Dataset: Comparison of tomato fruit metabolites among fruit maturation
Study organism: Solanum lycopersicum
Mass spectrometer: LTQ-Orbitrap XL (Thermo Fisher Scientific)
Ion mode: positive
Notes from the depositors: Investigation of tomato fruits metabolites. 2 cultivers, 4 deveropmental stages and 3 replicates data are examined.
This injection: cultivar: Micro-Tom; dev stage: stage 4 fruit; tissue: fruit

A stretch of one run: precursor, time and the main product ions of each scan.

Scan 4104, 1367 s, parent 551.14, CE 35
302.78	999
326.77	50
344.78	197
368.78	44
382.72	40
410.88	51
514.73	146
532.68	477
550.76	121

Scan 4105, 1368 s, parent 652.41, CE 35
574.08	33
592.05	999
593.11	327
633.98	97
635.05	48
652.05	969

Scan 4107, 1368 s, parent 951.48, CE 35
352.82	81
428.34	232
429.10	102
444.75	56
446.74	423
464.97	187
590.93	75
593.18	83
602.68	101
605.64	69
608.84	492
623.93	57
624.76	109
625.96	74
626.68	623
644.02	106
648.46	86
682.79	72
733.27	97
742.62	56
769.75	356
770.69	729
787.21	110
787.83	106
788.44	913
837.06	90
840.90	70
855.29	101
871.19	94
891.20	238
892.16	78
916.49	142
919.59	140
931.63	999
932.62	538
933.43	93

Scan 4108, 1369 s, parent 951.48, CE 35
428.58	98
447.19	310
447.90	292
592.90	166
609.07	133
623.46	75
626.58	289
627.55	308
643.50	228
645.40	77
651.00	172
664.56	101
676.90	78
708.40	453
713.01	79
770.02	114
771.25	409
788.36	149
789.46	999
790.76	232
807.05	82
823.18	180
823.99	125
832.49	134
834.66	115
862.00	161
891.96	73
893.02	106
905.48	100
913.45	253
916.58	184
919.77	210
933.87	922
935.20	173
941.99	174
951.68	108

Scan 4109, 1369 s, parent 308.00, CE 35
202.03	1
203.80	1
249.86	1
265.70	5
272.08	1
272.84	2
277.82	1
279.97	1
286.90	1
287.71	1
289.85	3
307.64	999

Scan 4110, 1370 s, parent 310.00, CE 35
211.97	1
237.92	1
241.84	1
246.99	1
261.91	1
263.72	1
274.80	1
279.89	1
291.76	4
292.78	1
309.62	999

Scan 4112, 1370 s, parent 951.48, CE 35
324.81	31
428.63	140
446.82	161
448.76	69
507.42	55
536.63	38
590.59	119
596.71	37
601.32	53
606.76	30
607.62	439
608.65	387
626.24	293
626.91	161
643.91	125
682.91	37
694.74	39
716.94	41
770.49	999
786.96	192
787.68	51
788.71	793
829.73	57
841.57	36
890.97	58
914.32	59
916.57	53
918.71	64
923.15	63
931.33	124
932.46	550
933.37	104
951.75	76

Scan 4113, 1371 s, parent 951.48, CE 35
327.07	98
446.64	147
447.76	117
506.16	68
545.10	91
590.88	71
607.97	125
608.66	85
627.07	200
627.78	98
643.74	74
644.98	145
664.53	65
690.67	134
708.31	138
753.83	141
770.19	389
771.40	158
772.03	131
781.79	93
788.96	669
789.70	217
805.57	145
822.20	124
824.15	122
845.06	78
863.60	83
898.89	75
909.30	101
914.59	147
915.61	288
930.69	90
933.41	999
934.39	147
935.03	74
943.60	196

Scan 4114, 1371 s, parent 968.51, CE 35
309.66	63
387.01	62
398.77	242
409.64	67
426.79	229
429.03	54
562.94	228
578.40	89
596.75	86
598.11	47
608.36	70
609.10	31
623.49	57
662.23	54
665.80	154
686.60	85
752.83	54
761.01	74
788.07	34
803.89	449
810.62	93
815.61	91
816.40	79
831.97	145
892.18	37
896.32	105
908.09	155
917.55	61
924.59	71
937.26	367
949.15	239
951.02	546
954.66	999
959.35	135
962.41	229
968.13	102

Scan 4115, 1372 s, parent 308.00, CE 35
179.86	1
181.13	1
202.81	1
212.77	1
231.01	1
233.18	1
248.72	1
254.72	1
263.77	1
272.09	2
272.84	1
279.91	1
290.83	3
299.00	1
303.12	1
307.64	999

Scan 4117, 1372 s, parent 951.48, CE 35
286.91	48
377.79	69
428.72	195
447.20	190
465.26	61
558.45	53
559.92	37
590.38	102
607.58	170
608.48	321
625.95	286
626.72	340
644.67	121
663.63	64
684.72	43
735.26	72
770.40	999
771.10	49
777.20	61
787.24	56
788.31	794
789.24	63
790.24	63
795.20	87
842.52	37
890.83	209
892.19	36
913.95	37
918.72	212
920.09	38
921.46	62
928.41	72
932.26	471
933.08	146
941.81	63
947.18	118

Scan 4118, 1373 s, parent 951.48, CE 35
324.51	190
359.82	79
377.56	151
382.85	103
505.23	102
509.87	120
562.83	96
591.47	65
607.82	137
609.51	243
611.06	72
625.04	129
632.80	118
645.00	724
708.33	98
770.12	162
771.57	375
788.95	451
789.87	608
797.21	68
822.92	84
888.55	75
890.14	83
895.41	66
905.64	68
914.13	76
915.25	85
917.44	222
920.11	247
921.07	253
923.11	95
932.30	67
933.46	999
934.50	250
935.28	111
941.87	130
